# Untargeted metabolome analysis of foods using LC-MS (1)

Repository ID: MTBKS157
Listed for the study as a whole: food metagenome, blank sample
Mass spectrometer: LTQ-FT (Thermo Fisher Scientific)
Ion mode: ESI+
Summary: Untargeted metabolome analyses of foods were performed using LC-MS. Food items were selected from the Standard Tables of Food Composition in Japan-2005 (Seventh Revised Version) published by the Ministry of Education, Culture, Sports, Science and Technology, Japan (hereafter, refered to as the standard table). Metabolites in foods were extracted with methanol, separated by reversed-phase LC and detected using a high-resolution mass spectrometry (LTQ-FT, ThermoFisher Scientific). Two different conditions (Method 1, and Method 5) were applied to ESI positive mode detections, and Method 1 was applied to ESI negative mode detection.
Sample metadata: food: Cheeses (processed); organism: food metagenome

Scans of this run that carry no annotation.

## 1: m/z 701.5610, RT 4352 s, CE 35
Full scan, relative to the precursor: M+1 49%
684.047   7
683.238   34
639.235   5
595.086   4
529.342   2
365.395   38
364.397   100
363.356   4
361.945   3
296.348   3
267.291   4
266.258   6

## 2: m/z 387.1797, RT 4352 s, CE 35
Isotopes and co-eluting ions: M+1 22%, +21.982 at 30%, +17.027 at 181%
380.768   4
379.173   4
378.254   4
370.222   7
369.442   22
368.814   33
352.934   5
344.052   6
331.263   7
285.314   5
282.931   5
281.100   100
265.120   28
263.064   52
258.898   9
245.003   24
233.009   25
203.222   8
199.150   5
145.086   20
126.918   17
119.043   9

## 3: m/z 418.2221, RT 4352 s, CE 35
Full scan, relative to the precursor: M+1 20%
401.427   2
399.656   2
387.189   100
369.174   4
355.252   2
281.158   2
266.937   5

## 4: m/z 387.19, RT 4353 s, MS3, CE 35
369.505   7
353.270   4
283.239   3
281.039   100
264.970   31
263.121   44
245.011   7
233.032   26
223.023   10
145.103   13
136.782   9
126.714   27
118.910   5

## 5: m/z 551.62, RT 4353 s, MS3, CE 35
341.344   34
254.332   34
252.507   100
241.035   38
239.233   90
237.473   38

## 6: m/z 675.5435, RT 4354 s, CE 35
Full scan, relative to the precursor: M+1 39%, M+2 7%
664.595   7
657.535   100
646.960   12
640.267   3
637.037   6
628.858   8
615.289   43
604.835   7
598.337   8
596.031   2
592.818   7
590.312   15
514.595   5
492.690   3
487.414   7
364.414   6
305.184   3

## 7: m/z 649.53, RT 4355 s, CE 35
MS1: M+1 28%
640.198   17
634.729   9
631.635   25
617.365   7
603.607   25
577.289   10
524.168   6
508.384   6
504.972   10
491.229   11
487.694   6
485.054   10
475.191   5
463.700   12
405.022   4
389.695   13
350.340   18
340.354   6
286.215   4
253.901   6
237.284   4
184.109   100

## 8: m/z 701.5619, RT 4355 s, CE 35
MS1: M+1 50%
684.348   5
683.496   21
682.523   11
610.929   3
604.640   3
560.661   4
420.202   2
388.377   4
365.364   36
364.333   100
338.295   6
337.286   18
280.836   2

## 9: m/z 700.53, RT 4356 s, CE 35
692.386   2
683.234   5
682.473   11
470.021   2
364.362   100
337.299   25
266.316   8

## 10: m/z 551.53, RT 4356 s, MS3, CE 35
314.551   7
295.164   20
249.444   18
239.020   100
211.208   20
190.742   5

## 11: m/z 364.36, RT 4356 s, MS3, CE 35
266.248   100

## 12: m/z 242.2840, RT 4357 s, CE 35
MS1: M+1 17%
225.237   21
224.051   16
206.081   7
201.111   6
162.121   2
139.033   2
123.105   6
84.974   100
82.936   7
70.906   24
